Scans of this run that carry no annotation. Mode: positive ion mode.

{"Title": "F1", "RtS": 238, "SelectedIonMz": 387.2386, "peakList": {"81.0652": 8, "98.1049": 7, "125.0957": 25, "137.0583": 7, "146.1058": 7, "158.9971": 6, "161.0976": 6, "163.0736": 6, "165.0546": 7, "165.1256": 13, "171.1009": 20, "185.0761": 7, "189.1175": 11, "193.1211": 6, "203.0865": 6, "205.1238": 8, "205.1639": 8, "212.1785": 7, "213.0597": 8, "222.1466": 6, "227.1248": 9, "244.1573": 6, "245.1313": 8, "283.1859": 7, "288.1515": 7, "302.0983": 7, "311.2876": 7, "329.0585": 7, "350.1481": 8, "350.2023": 9, "351.2184": 12, "367.1846": 6, "369.2205": 11, "371.2021": 7, "385.1654": 7, "387.2395": 100}}

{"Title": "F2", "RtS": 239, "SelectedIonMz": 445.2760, "peakList": {"97.0660": 3, "117.0911": 2, "119.0860": 3, "120.0778": 3, "121.0671": 3, "123.1225": 3, "135.0764": 5, "139.1247": 3, "159.0798": 4, "167.1068": 4, "173.1095": 2, "189.0349": 3, "198.1346": 4, "209.1284": 3, "211.1278": 3, "223.1335": 3, "235.0876": 3, "245.1193": 3, "260.1414": 3, "279.1217": 3, "281.1578": 3, "282.1569": 2, "288.2105": 3, "289.1004": 3, "293.1408": 3, "335.1263": 3, "348.1377": 3, "349.1912": 3, "391.2536": 3, "393.2710": 4, "409.2592": 5, "410.2497": 4, "425.3080": 4, "442.2819": 3, "443.2120": 9, "445.2771": 100}}

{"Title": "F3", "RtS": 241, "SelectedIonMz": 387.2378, "peakList": {"79.0348": 9, "79.0561": 8, "97.0982": 27, "121.0668": 7, "121.0957": 8, "125.0942": 12, "143.1060": 20, "148.0871": 7, "153.0893": 12, "159.1145": 8, "171.1023": 13, "189.1140": 13, "191.7915": 9, "193.0482": 7, "199.0927": 8, "203.0514": 8, "203.1437": 9, "210.0998": 9, "221.1547": 9, "222.1038": 8, "227.1261": 9, "233.1180": 12, "235.0861": 9, "237.1462": 8, "245.1391": 19, "245.1631": 7, "256.1483": 7, "268.0934": 8, "275.2065": 9, "277.1503": 8, "277.2212": 7, "323.1935": 8, "369.1905": 12, "377.6839": 9, "385.2617": 13, "387.2346": 100}}

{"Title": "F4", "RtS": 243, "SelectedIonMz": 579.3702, "peakList": {"120.0812": 4, "125.0946": 6, "161.0672": 4, "167.0652": 4, "167.1087": 3, "167.1341": 3, "181.1219": 3, "184.0770": 3, "204.1077": 4, "207.1406": 3, "236.1111": 3, "252.1661": 3, "283.1552": 3, "291.1623": 3, "304.2101": 3, "307.1555": 3, "323.1928": 4, "337.0953": 4, "349.1982": 4, "379.1689": 3, "379.2101": 7, "389.1867": 3, "404.2898": 3, "445.2451": 4, "463.2641": 5, "464.2627": 3, "481.2713": 3, "519.3019": 3, "521.3040": 7, "561.3412": 4, "576.2603": 3, "576.3192": 3, "577.3331": 36, "577.3964": 3, "577.4348": 3, "579.3638": 100}}

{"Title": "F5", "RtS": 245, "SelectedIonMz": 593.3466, "peakList": {"95.0867": 15, "119.0863": 17, "125.0634": 16, "143.1056": 33, "147.1198": 18, "186.1271": 17, "187.1115": 14, "191.0815": 15, "202.0916": 14, "207.1142": 15, "237.1101": 19, "242.0947": 16, "251.1247": 21, "285.1871": 15, "309.1712": 24, "311.0395": 15, "349.1696": 15, "363.1809": 17, "377.1956": 18, "387.1465": 17, "400.2395": 18, "407.2458": 16, "435.2365": 20, "441.1975": 17, "446.7082": 15, "475.2563": 14, "478.2632": 15, "489.3042": 15, "519.3362": 15, "520.2935": 15, "558.3330": 25, "560.3633": 15, "573.3421": 23, "590.3204": 28, "590.3644": 23, "591.3190": 100}}

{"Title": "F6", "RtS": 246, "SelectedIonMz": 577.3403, "peakList": {"86.0975": 7, "107.0868": 7, "113.0413": 6, "125.0954": 7, "127.0610": 8, "150.0627": 8, "163.1108": 13, "167.0691": 6, "207.1141": 8, "209.1524": 9, "243.1641": 7, "247.1674": 6, "250.1102": 7, "255.1754": 6, "293.1837": 7, "319.1839": 7, "337.1987": 7, "345.2265": 6, "351.1775": 7, "364.1357": 8, "364.2145": 6, "379.2106": 6, "381.1073": 6, "387.2170": 10, "390.1947": 7, "419.3028": 7, "435.2429": 9, "463.2579": 14, "464.2669": 6, "465.2766": 7, "521.3063": 13, "523.3639": 9, "574.3303": 6, "575.3206": 36, "575.4239": 11, "577.3334": 100}}

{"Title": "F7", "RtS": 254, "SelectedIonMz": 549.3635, "peakList": {"101.0541": 2, "107.0487": 3, "137.0932": 2, "146.0923": 2, "150.1341": 2, "151.1099": 3, "155.1075": 3, "184.0802": 5, "191.1025": 3, "205.1398": 2, "215.0959": 2, "223.0938": 2, "225.1439": 3, "265.1283": 3, "267.1497": 2, "273.1005": 2, "276.1216": 2, "285.0949": 4, "291.1541": 3, "330.1862": 2, "333.1673": 2, "335.1789": 4, "351.2183": 3, "409.2173": 2, "434.2097": 2, "457.2292": 2, "493.3065": 2, "511.2950": 3, "513.3588": 2, "518.8543": 2, "531.2944": 3, "533.3676": 2, "546.3521": 3, "547.2861": 11, "547.3626": 12, "549.3624": 100}}

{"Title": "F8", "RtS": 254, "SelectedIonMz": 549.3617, "peakList": {"139.0762": 2, "148.1220": 2, "165.0979": 2, "181.1261": 2, "184.0716": 4, "184.1027": 2, "185.0886": 2, "203.1776": 2, "211.1087": 2, "225.1206": 2, "238.1374": 3, "249.1483": 2, "261.1489": 5, "267.1143": 2, "273.1929": 2, "275.1786": 2, "287.1749": 2, "309.1641": 2, "322.2169": 2, "326.1212": 2, "333.1626": 3, "349.1525": 2, "369.2087": 2, "387.1884": 3, "405.2274": 2, "435.2170": 2, "473.3210": 3, "507.6003": 2, "517.3508": 2, "529.3144": 2, "531.3071": 3, "532.2867": 2, "546.3578": 2, "547.2852": 10, "547.3560": 10, "549.3604": 100}}

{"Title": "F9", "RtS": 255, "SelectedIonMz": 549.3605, "peakList": {"89.0581": 1, "152.0062": 1, "157.0106": 1, "165.0882": 2, "173.1338": 2, "179.0268": 1, "184.0735": 3, "191.0676": 1, "193.1274": 2, "215.0266": 1, "226.1091": 2, "233.1058": 1, "245.1402": 1, "263.1243": 2, "266.1082": 1, "276.1600": 1, "277.1189": 1, "280.1573": 2, "281.1874": 2, "293.1845": 2, "305.2281": 1, "327.1782": 1, "335.1346": 1, "335.1826": 1, "341.1505": 1, "363.2372": 2, "366.1304": 2, "405.2621": 1, "411.2365": 1, "511.3226": 2, "531.2819": 2, "546.3066": 3, "546.3574": 2, "547.2810": 5, "547.3508": 11, "549.3585": 100}}

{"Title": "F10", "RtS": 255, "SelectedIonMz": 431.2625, "peakList": {"101.0584": 2, "107.0846": 3, "123.0508": 2, "139.0712": 2, "149.0630": 2, "154.1007": 2, "161.0644": 2, "163.1102": 4, "171.1027": 3, "190.1566": 2, "191.1110": 2, "210.0867": 2, "227.0265": 2, "227.1263": 7, "241.1360": 4, "243.1259": 5, "245.1357": 2, "247.1233": 3, "248.1320": 2, "253.1227": 2, "259.1707": 2, "279.0397": 2, "292.1089": 2, "297.0757": 2, "309.1708": 2, "313.6918": 2, "371.2129": 2, "378.1569": 2, "388.1366": 2, "397.2321": 2, "412.3281": 2, "417.2601": 3, "429.1642": 3, "429.2486": 4, "429.3003": 2, "431.2599": 100}}

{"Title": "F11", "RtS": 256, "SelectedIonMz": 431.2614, "peakList": {"99.0436": 2, "125.0956": 3, "133.0366": 2, "149.1307": 3, "153.0911": 2, "165.1052": 2, "174.0932": 3, "175.1002": 2, "193.0865": 2, "198.1541": 2, "227.1218": 3, "243.1212": 3, "264.1117": 2, "267.1512": 3, "269.0699": 2, "273.1474": 3, "290.1809": 2, "291.1722": 2, "305.6798": 3, "317.1559": 3, "319.0878": 2, "319.3396": 2, "343.1956": 2, "348.0680": 2, "360.1901": 2, "360.2705": 2, "373.1924": 2, "385.2266": 2, "395.2828": 6, "396.2752": 2, "397.2184": 4, "411.2718": 2, "412.2669": 3, "415.2380": 3, "429.2289": 5, "431.2614": 100}}

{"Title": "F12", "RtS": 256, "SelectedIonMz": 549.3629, "peakList": {"86.0960": 2, "97.0592": 4, "105.0991": 2, "115.0815": 3, "125.0982": 2, "184.0637": 2, "185.0815": 2, "210.0476": 2, "225.0452": 2, "251.1301": 2, "265.1387": 2, "271.1235": 2, "277.1761": 3, "291.1644": 2, "295.1426": 2, "305.1743": 3, "307.1512": 3, "324.0966": 3, "335.1831": 3, "349.1958": 2, "359.1514": 2, "367.1837": 2, "377.1956": 2, "393.2375": 2, "447.2331": 2, "489.2870": 2, "491.2583": 3, "513.3214": 3, "533.2935": 2, "533.3076": 3, "535.3173": 3, "546.3347": 3, "547.2863": 6, "547.3223": 11, "547.3607": 12, "549.3620": 100}}

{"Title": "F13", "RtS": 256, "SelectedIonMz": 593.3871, "peakList": {"129.0927": 3, "151.1251": 3, "165.1067": 3, "167.0674": 4, "173.1312": 4, "191.1012": 4, "207.1000": 4, "207.1390": 4, "231.1739": 4, "267.1690": 3, "295.1273": 4, "295.1729": 3, "303.1231": 3, "320.1872": 3, "321.2038": 3, "337.1744": 5, "372.2722": 3, "379.2109": 7, "401.2185": 4, "403.1928": 3, "435.2433": 3, "453.2402": 4, "479.2543": 3, "503.3434": 4, "535.2952": 3, "537.3380": 3, "555.1997": 3, "555.2935": 4, "556.3740": 4, "573.3707": 4, "590.3398": 11, "590.3862": 6, "591.2830": 12, "591.3275": 13, "591.3988": 4, "593.3885": 100}}

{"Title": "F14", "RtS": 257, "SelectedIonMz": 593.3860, "peakList": {"139.1534": 2, "157.0975": 2, "189.1243": 3, "195.1380": 2, "225.1453": 3, "229.1036": 2, "242.1640": 2, "267.1552": 5, "279.1593": 3, "288.1811": 2, "290.1514": 2, "295.1343": 2, "306.1683": 2, "321.2090": 3, "324.2242": 2, "351.1712": 3, "351.2234": 2, "379.2046": 4, "386.2520": 2, "391.2408": 2, "437.2493": 3, "475.3519": 2, "535.3294": 2, "537.3304": 2, "539.2825": 3, "557.3402": 2, "573.2936": 2, "574.3462": 2, "577.3166": 2, "578.2745": 2, "590.3082": 3, "590.3757": 3, "591.2473": 3, "591.3101": 18, "591.3848": 5, "593.3863": 100}}

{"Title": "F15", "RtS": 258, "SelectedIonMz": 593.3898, "peakList": {"149.0959": 2, "153.0916": 3, "197.1106": 4, "209.1237": 2, "217.1428": 3, "219.0780": 2, "225.1148": 5, "227.1688": 3, "229.1402": 3, "234.1566": 2, "235.1294": 2, "245.1372": 3, "265.1420": 3, "283.1604": 3, "289.1384": 2, "308.1796": 3, "321.2134": 2, "335.1845": 3, "351.1829": 2, "354.2060": 2, "379.2038": 4, "389.2053": 3, "395.2023": 2, "423.2424": 2, "435.0876": 2, "450.2480": 3, "521.3164": 2, "535.2897": 3, "537.3368": 2, "555.3459": 3, "561.7570": 2, "590.2946": 4, "590.3556": 3, "591.3091": 17, "591.3813": 6, "593.3856": 100}}

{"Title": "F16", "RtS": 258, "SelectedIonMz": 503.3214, "peakList": {"109.0979": 5, "116.0811": 4, "117.1035": 5, "119.0650": 6, "149.0895": 7, "177.1354": 5, "185.1036": 4, "191.1483": 4, "199.1359": 5, "223.0271": 5, "231.1172": 5, "231.1394": 4, "236.0960": 5, "247.1658": 5, "257.1494": 4, "269.1755": 4, "279.2701": 6, "294.1060": 5, "307.1117": 7, "342.2661": 7, "375.2549": 4, "407.2340": 5, "443.6866": 5, "463.2616": 4, "467.2944": 4, "469.2685": 6, "471.2446": 6, "483.2803": 9, "483.3472": 13, "484.3438": 5, "485.2386": 5, "500.2880": 6, "500.3715": 5, "501.2253": 8, "501.2787": 35, "503.3159": 100}}

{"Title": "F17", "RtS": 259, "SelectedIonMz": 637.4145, "peakList": {"123.0792": 6, "167.1255": 4, "175.1078": 4, "179.1060": 4, "212.0681": 4, "237.1539": 4, "239.1034": 6, "239.1486": 5, "251.0851": 6, "284.0627": 4, "292.1607": 4, "308.1746": 4, "325.1616": 5, "351.2034": 7, "365.1924": 9, "369.1935": 7, "389.0625": 4, "444.3442": 4, "456.3577": 4, "463.2834": 4, "465.2366": 4, "477.2887": 4, "526.1235": 4, "531.9128": 4, "555.3053": 5, "557.3430": 4, "577.3372": 5, "607.1870": 4, "618.2947": 4, "619.1450": 4, "634.3110": 7, "634.3563": 4, "635.2639": 6, "635.3179": 9, "635.3696": 40, "637.4092": 100}}

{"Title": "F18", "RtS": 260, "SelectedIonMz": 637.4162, "peakList": {"99.0424": 3, "101.0579": 3, "111.0770": 3, "154.0528": 2, "165.1011": 3, "183.0914": 3, "185.0731": 3, "195.1031": 3, "210.1267": 3, "240.0762": 3, "255.1536": 3, "268.2059": 3, "278.0966": 3, "307.1880": 3, "319.2287": 3, "326.1694": 4, "351.2146": 3, "367.2101": 3, "385.1326": 3, "387.1889": 3, "427.2445": 3, "434.2887": 3, "438.1584": 3, "451.1417": 3, "454.2337": 3, "561.3007": 3, "565.2770": 3, "583.3134": 4, "601.3139": 3, "619.3601": 5, "620.3154": 3, "634.3314": 4, "634.3633": 5, "635.2541": 7, "635.3701": 23, "637.4123": 100}}

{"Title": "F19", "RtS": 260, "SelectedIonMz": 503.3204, "peakList": {"99.0441": 5, "117.0711": 3, "119.0784": 2, "147.0803": 2, "155.1078": 3, "161.0954": 3, "163.1147": 3, "177.0973": 3, "179.1109": 3, "181.1263": 4, "182.0825": 3, "189.1216": 3, "209.1572": 3, "211.0854": 2, "227.1301": 6, "237.1246": 2, "241.1558": 3, "245.1328": 4, "286.1481": 3, "300.1485": 3, "315.1809": 3, "349.1975": 3, "447.3091": 3, "462.1562": 2, "467.2525": 5, "468.2478": 5, "469.3485": 2, "470.2467": 3, "483.2670": 3, "487.3306": 3, "500.2532": 3, "500.3103": 3, "500.3766": 3, "501.2502": 9, "501.2856": 13, "503.3181": 100}}

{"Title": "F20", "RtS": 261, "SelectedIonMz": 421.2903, "peakList": {"95.0824": 4, "101.0584": 6, "135.0773": 4, "140.0611": 4, "144.0603": 4, "157.0999": 5, "195.0924": 4, "199.1507": 4, "215.1015": 4, "229.0768": 4, "231.1700": 4, "241.0678": 4, "249.1515": 7, "251.0629": 4, "259.1371": 4, "261.1164": 5, "265.1817": 5, "280.1345": 4, "305.0964": 4, "321.1481": 5, "325.0570": 6, "343.2118": 4, "361.2344": 10, "374.2030": 5, "375.1655": 5, "381.1576": 4, "383.2206": 4, "385.2661": 6, "399.1586": 7, "403.2632": 7, "405.2740": 4, "413.1991": 4, "419.2012": 7, "419.2442": 38, "419.2786": 44, "421.2923": 100}}

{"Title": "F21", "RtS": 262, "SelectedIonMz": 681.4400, "peakList": {"121.1030": 9, "133.1004": 5, "147.1193": 5, "150.0963": 5, "155.1145": 5, "157.0812": 6, "162.1145": 5, "170.1304": 5, "175.0789": 5, "180.1276": 5, "184.0758": 8, "191.0588": 5, "197.0759": 5, "211.0733": 5, "227.0793": 10, "237.0716": 5, "303.2122": 6, "351.1692": 6, "351.1971": 5, "361.1103": 5, "363.1900": 6, "369.2169": 5, "378.2429": 6, "388.2245": 5, "389.7005": 6, "420.3099": 6, "505.2719": 5, "505.3184": 5, "507.2984": 6, "522.7771": 5, "589.3058": 5, "678.3953": 9, "679.2991": 5, "679.3718": 16, "679.4082": 22, "681.4383": 100}}

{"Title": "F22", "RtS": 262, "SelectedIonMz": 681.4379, "peakList": {"83.0493": 8, "173.0930": 7, "184.0744": 11, "193.1318": 7, "207.1099": 7, "249.1398": 10, "253.1153": 11, "253.2301": 9, "257.1495": 8, "293.1734": 13, "321.2054": 8, "333.2127": 9, "335.9560": 9, "353.2224": 13, "387.2532": 10, "390.2453": 9, "391.1507": 8, "393.1967": 9, "395.2498": 7, "428.1317": 8, "455.2061": 7, "494.2524": 9, "547.1537": 8, "557.0989": 8, "581.9502": 8, "605.2520": 8, "615.3215": 9, "619.4071": 10, "624.3215": 8, "643.3212": 10, "659.3607": 7, "672.8705": 9, "678.4185": 8, "679.3311": 15, "679.3832": 21, "681.4396": 100}}

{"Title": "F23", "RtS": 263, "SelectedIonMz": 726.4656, "peakList": {"110.0608": 14, "121.0459": 14, "126.0538": 13, "165.1192": 17, "169.0994": 14, "225.0899": 18, "230.1420": 17, "236.0709": 14, "243.0615": 19, "249.1367": 13, "253.1529": 17, "254.1751": 15, "261.1796": 13, "277.1512": 13, "312.1263": 24, "313.1614": 15, "315.1607": 15, "319.1232": 22, "332.2451": 15, "337.1722": 16, "353.2368": 15, "385.2351": 19, "409.2041": 15, "417.2284": 21, "429.1623": 16, "450.2526": 15, "525.2030": 15, "569.3019": 15, "605.4442": 13, "709.2475": 14, "723.3559": 28, "723.4384": 21, "723.5138": 16, "724.3715": 33, "724.4755": 35, "726.4679": 100}}

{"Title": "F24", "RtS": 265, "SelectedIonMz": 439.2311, "peakList": {"81.0717": 4, "85.0995": 3, "109.0658": 4, "139.1052": 5, "153.0184": 4, "155.1057": 4, "168.9950": 3, "171.1028": 4, "177.1582": 3, "199.1332": 3, "202.1233": 3, "211.0922": 9, "225.0949": 4, "227.0345": 3, "233.1520": 4, "251.1302": 7, "268.1031": 4, "268.1299": 4, "287.1907": 6, "289.1681": 4, "291.1880": 4, "294.1208": 6, "312.1293": 16, "320.1889": 4, "389.1720": 4, "392.8542": 4, "397.1165": 4, "402.2286": 3, "403.2482": 4, "407.2953": 4, "419.1954": 4, "421.2519": 4, "436.2792": 13, "437.2426": 7, "437.2775": 18, "439.2288": 100}}

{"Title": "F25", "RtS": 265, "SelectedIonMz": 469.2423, "peakList": {"109.0621": 7, "122.1093": 13, "125.0974": 19, "149.1338": 7, "157.0851": 13, "165.0704": 9, "174.1134": 9, "183.1031": 7, "185.0166": 8, "187.1446": 8, "191.1100": 8, "196.1048": 11, "218.1471": 7, "223.1212": 8, "239.1282": 14, "241.0366": 8, "263.1656": 8, "274.2155": 9, "291.1126": 7, "291.1523": 9, "291.2020": 8, "293.1698": 8, "305.1372": 8, "328.1568": 9, "350.2151": 8, "358.8757": 9, "386.2114": 8, "398.2983": 8, "417.1788": 11, "443.2167": 8, "448.2837": 11, "449.2644": 14, "453.2995": 9, "466.2508": 9, "467.2606": 26, "469.2449": 100}}

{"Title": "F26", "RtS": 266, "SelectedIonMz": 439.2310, "peakList": {"119.0862": 2, "121.1011": 2, "125.1008": 4, "139.1137": 2, "161.0962": 2, "181.1163": 2, "191.1336": 2, "197.1337": 2, "203.1487": 2, "211.0989": 3, "219.1526": 2, "222.1584": 2, "233.1419": 2, "237.1497": 3, "239.1739": 3, "246.1442": 3, "259.1704": 2, "262.1376": 3, "267.1272": 2, "285.0258": 2, "293.1484": 2, "294.1241": 6, "294.1780": 3, "299.1053": 2, "312.1261": 6, "401.2679": 2, "407.2780": 2, "421.2552": 3, "423.1219": 4, "423.2810": 3, "424.1350": 3, "425.2696": 3, "436.2754": 12, "437.1870": 4, "437.2795": 12, "439.2315": 100}}

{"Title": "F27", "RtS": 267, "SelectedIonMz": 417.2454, "peakList": {"77.0386": 15, "109.1021": 55, "113.0590": 17, "119.0785": 11, "122.0237": 10, "122.0639": 10, "137.0595": 10, "155.1072": 18, "156.1043": 10, "156.1439": 13, "161.1296": 18, "171.1044": 16, "177.1286": 12, "189.1079": 27, "194.1278": 15, "211.1256": 32, "226.1776": 10, "227.1265": 56, "229.1420": 56, "230.1835": 10, "231.1842": 13, "240.1465": 13, "245.1377": 85, "246.1480": 17, "269.1562": 12, "281.0981": 18, "299.1579": 11, "319.1866": 12, "359.2327": 11, "361.2425": 20, "381.2493": 27, "385.1797": 11, "398.1705": 11, "399.2404": 100, "400.2511": 18, "415.2367": 36}}

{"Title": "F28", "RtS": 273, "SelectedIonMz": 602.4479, "peakList": {"83.0841": 17, "143.1047": 23, "161.0943": 18, "167.0736": 19, "175.1303": 40, "197.0523": 19, "207.1208": 16, "219.1616": 17, "227.1306": 50, "255.0852": 16, "264.1097": 22, "291.1971": 26, "317.1865": 20, "333.1825": 36, "337.2085": 20, "359.2014": 17, "373.2165": 19, "383.2132": 20, "393.2958": 17, "415.2382": 21, "419.1691": 18, "437.1501": 19, "439.2770": 22, "469.3173": 24, "478.2698": 17, "553.3323": 21, "563.3640": 20, "567.3441": 22, "568.3132": 21, "571.3546": 18, "585.4161": 53, "586.4172": 24, "599.2239": 31, "599.3421": 50, "600.2491": 23, "602.4474": 100}}

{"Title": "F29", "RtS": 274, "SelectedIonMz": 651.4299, "peakList": {"148.0810": 2, "168.1188": 2, "217.1638": 2, "222.1258": 2, "227.1302": 3, "245.1572": 2, "262.1381": 2, "273.1342": 2, "277.0746": 2, "293.1654": 2, "309.1099": 3, "310.2138": 2, "311.2000": 2, "321.0814": 2, "327.1321": 2, "333.2002": 2, "336.2253": 3, "347.1785": 2, "379.1727": 3, "385.2234": 2, "393.2206": 2, "418.6692": 2, "437.3530": 2, "448.2754": 3, "499.1916": 2, "543.2845": 2, "596.6353": 2, "601.3652": 2, "613.2971": 2, "635.3807": 2, "648.3338": 2, "648.4012": 3, "649.2931": 4, "649.3552": 8, "649.4445": 3, "651.4286": 100}}

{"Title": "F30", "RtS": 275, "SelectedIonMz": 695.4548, "peakList": {"123.0786": 4, "149.1301": 3, "151.0822": 3, "159.0992": 3, "175.0334": 3, "183.1010": 4, "189.1098": 3, "221.1115": 4, "227.1366": 4, "252.1381": 3, "275.1722": 5, "277.2208": 5, "278.1225": 4, "281.1559": 3, "287.0792": 3, "326.1173": 3, "341.1765": 3, "346.1958": 3, "351.2514": 5, "354.1165": 3, "365.1733": 4, "367.1980": 4, "383.1374": 5, "415.2256": 3, "425.1317": 3, "431.2503": 3, "451.2635": 3, "452.2694": 4, "473.1296": 3, "507.3344": 3, "681.3533": 3, "692.4259": 3, "692.5025": 3, "693.2967": 3, "693.3690": 8, "695.4520": 100}}

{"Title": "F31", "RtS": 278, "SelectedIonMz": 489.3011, "peakList": {"95.0443": 2, "117.0879": 2, "123.0802": 2, "129.0767": 3, "143.1139": 3, "147.1167": 3, "193.1474": 2, "201.1260": 2, "203.1447": 4, "204.1508": 2, "205.1598": 2, "211.0704": 2, "223.1686": 2, "227.1305": 3, "233.0699": 2, "236.1530": 2, "245.1505": 2, "265.1558": 3, "265.1950": 3, "301.1546": 4, "303.1591": 3, "305.1637": 3, "311.1886": 3, "319.1944": 3, "408.2978": 3, "441.1752": 3, "457.2249": 3, "469.2834": 3, "473.3731": 3, "475.2584": 3, "486.2606": 3, "486.2981": 3, "487.2290": 4, "487.2935": 5, "487.3246": 3, "489.3043": 100}}

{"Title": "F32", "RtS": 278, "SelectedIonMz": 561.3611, "peakList": {"109.0604": 11, "157.0798": 11, "175.1358": 12, "179.0372": 10, "179.1124": 10, "205.1195": 11, "213.0688": 11, "213.1134": 18, "227.1314": 26, "249.1217": 14, "285.1865": 13, "303.1174": 10, "307.1541": 13, "319.1929": 16, "361.1462": 10, "373.2285": 10, "399.1982": 10, "407.2516": 11, "413.2222": 17, "421.2613": 12, "443.2577": 12, "448.2752": 13, "449.1969": 12, "499.2956": 10, "503.3023": 11, "505.3209": 14, "507.3588": 10, "519.3098": 10, "541.3007": 23, "542.3132": 28, "543.3433": 16, "544.3712": 11, "548.3777": 11, "558.3339": 11, "558.4007": 21, "559.3240": 100}}

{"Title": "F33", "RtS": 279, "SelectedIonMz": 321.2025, "peakList": {"95.0840": 4, "121.1043": 5, "123.1178": 5, "125.0934": 3, "135.1196": 5, "141.0879": 4, "149.0983": 3, "151.1103": 4, "152.8382": 3, "155.1054": 4, "166.1277": 4, "167.0824": 5, "195.0580": 3, "222.1101": 5, "223.0953": 3, "233.1581": 6, "242.0940": 5, "245.0604": 4, "247.1315": 6, "255.2227": 5, "259.3055": 5, "273.2221": 6, "276.1375": 3, "287.1661": 5, "295.1337": 5, "297.1619": 3, "301.2193": 6, "301.2461": 3, "302.2119": 6, "303.1982": 4, "304.1931": 5, "305.1988": 3, "319.1203": 4, "319.1867": 42, "319.2247": 13, "321.2021": 100}}

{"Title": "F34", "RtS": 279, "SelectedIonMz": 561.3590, "peakList": {"125.0949": 3, "127.0767": 3, "142.0845": 2, "143.1074": 3, "159.1003": 3, "197.0972": 3, "213.1097": 3, "217.1164": 3, "221.1170": 2, "221.1542": 3, "227.1194": 2, "245.1360": 5, "259.1317": 3, "263.0967": 2, "265.1457": 3, "319.1795": 2, "337.2010": 3, "345.2056": 3, "347.2168": 2, "359.2458": 2, "366.1874": 2, "381.2750": 2, "385.3294": 3, "399.2004": 2, "447.2607": 4, "463.2718": 3, "488.2902": 3, "505.3118": 3, "506.3707": 2, "522.3553": 2, "541.3071": 3, "541.3934": 4, "558.2944": 3, "558.3301": 3, "559.3217": 20, "561.3550": 100}}

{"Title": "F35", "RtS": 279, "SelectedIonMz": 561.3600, "peakList": {"97.0982": 2, "125.0919": 2, "143.1072": 6, "161.1015": 2, "163.1494": 2, "209.1553": 3, "213.1160": 2, "267.1549": 3, "269.1357": 2, "305.1737": 2, "309.2019": 2, "321.2000": 3, "357.1837": 2, "363.1654": 2, "365.2310": 2, "369.2269": 3, "377.2251": 4, "387.2424": 2, "405.2387": 2, "419.2227": 2, "447.2715": 6, "503.3077": 2, "507.3295": 2, "507.3697": 2, "523.3511": 3, "525.2956": 2, "527.2781": 2, "541.3054": 3, "541.3918": 5, "543.3522": 2, "543.4004": 2, "545.3814": 3, "558.3172": 3, "559.2670": 4, "559.3235": 26, "561.3564": 100}}

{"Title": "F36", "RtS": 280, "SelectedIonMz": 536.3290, "peakList": {"115.0728": 12, "119.0877": 13, "121.0680": 17, "123.0841": 15, "125.0912": 21, "126.0976": 15, "131.0884": 13, "139.0747": 16, "151.0193": 12, "183.1361": 11, "184.0749": 79, "191.1068": 13, "193.0912": 13, "215.1453": 11, "219.1242": 12, "225.1126": 13, "227.1775": 20, "247.1727": 16, "249.1483": 13, "272.1783": 11, "274.1653": 12, "310.1668": 12, "348.7129": 12, "356.2073": 13, "373.2244": 18, "391.2529": 18, "407.2368": 12, "429.2571": 12, "501.3151": 13, "503.3098": 20, "518.3195": 59, "533.3259": 100, "533.3763": 75, "534.3033": 49, "534.3427": 48, "534.3886": 33}}

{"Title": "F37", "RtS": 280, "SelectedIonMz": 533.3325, "peakList": {"107.0839": 29, "109.0628": 26, "125.0009": 19, "125.0930": 46, "139.1094": 35, "143.1046": 22, "157.0850": 22, "171.0997": 18, "184.0717": 97, "223.0884": 31, "228.1245": 29, "277.1898": 19, "279.1600": 35, "280.0492": 18, "310.1968": 20, "343.1887": 23, "357.2401": 18, "373.2211": 48, "377.1925": 20, "387.2400": 35, "393.2198": 29, "495.3221": 22, "497.3206": 20, "500.3097": 25, "513.3276": 28, "515.3152": 41, "516.3333": 22, "518.3240": 78, "519.3352": 19, "530.2753": 19, "530.3138": 21, "530.3477": 29, "530.3929": 22, "531.2882": 100, "531.3560": 58, "531.4189": 21}}

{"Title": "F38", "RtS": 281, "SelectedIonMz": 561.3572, "peakList": {"85.0634": 3, "125.0979": 3, "139.1182": 2, "143.1039": 6, "153.0806": 3, "205.1469": 3, "207.0992": 3, "209.1173": 3, "209.1552": 2, "233.1176": 3, "249.1443": 4, "252.1311": 2, "261.1372": 2, "263.1098": 3, "267.1604": 2, "305.1324": 3, "333.1711": 2, "335.1946": 3, "355.1831": 3, "363.2126": 2, "445.2557": 5, "447.2616": 3, "449.2545": 3, "463.2659": 4, "489.3669": 3, "503.3178": 3, "506.3339": 3, "507.3347": 4, "523.2936": 3, "541.2987": 6, "558.3256": 4, "558.4067": 3, "559.2906": 9, "559.3311": 14, "559.3954": 5, "561.3578": 100}}

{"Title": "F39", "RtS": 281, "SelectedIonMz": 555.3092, "peakList": {"95.0847": 8, "101.0587": 19, "107.0855": 9, "115.0710": 7, "117.0712": 8, "125.0589": 5, "125.1043": 10, "127.1091": 8, "141.0920": 10, "143.1083": 6, "167.1170": 8, "175.1317": 7, "194.1176": 5, "209.1116": 5, "235.1090": 6, "245.1414": 6, "279.1659": 6, "319.1251": 5, "343.1425": 7, "345.2237": 7, "369.2547": 8, "395.2035": 6, "397.2221": 7, "407.2250": 6, "436.2560": 7, "519.3220": 7, "520.3344": 7, "522.3690": 8, "539.3762": 17, "541.3071": 6, "548.8224": 8, "552.3132": 6, "552.3489": 8, "553.2706": 15, "553.3189": 10, "555.3126": 100}}

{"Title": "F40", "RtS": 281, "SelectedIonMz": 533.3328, "peakList": {"101.0592": 13, "157.0850": 17, "171.0977": 18, "184.0728": 60, "193.0942": 15, "202.1056": 12, "203.1240": 19, "217.1464": 18, "227.1273": 13, "231.1246": 22, "239.1738": 13, "245.1388": 28, "285.2165": 13, "321.2079": 15, "345.2244": 12, "355.2124": 17, "357.2288": 15, "359.2420": 24, "369.2266": 21, "373.2218": 95, "374.2231": 18, "387.2340": 23, "393.2337": 16, "397.1692": 14, "477.2821": 12, "495.3158": 15, "497.3070": 28, "513.2708": 12, "515.3253": 69, "516.3227": 19, "518.3256": 27, "519.3285": 18, "530.2694": 13, "531.2550": 30, "531.2919": 100, "531.3681": 54}}
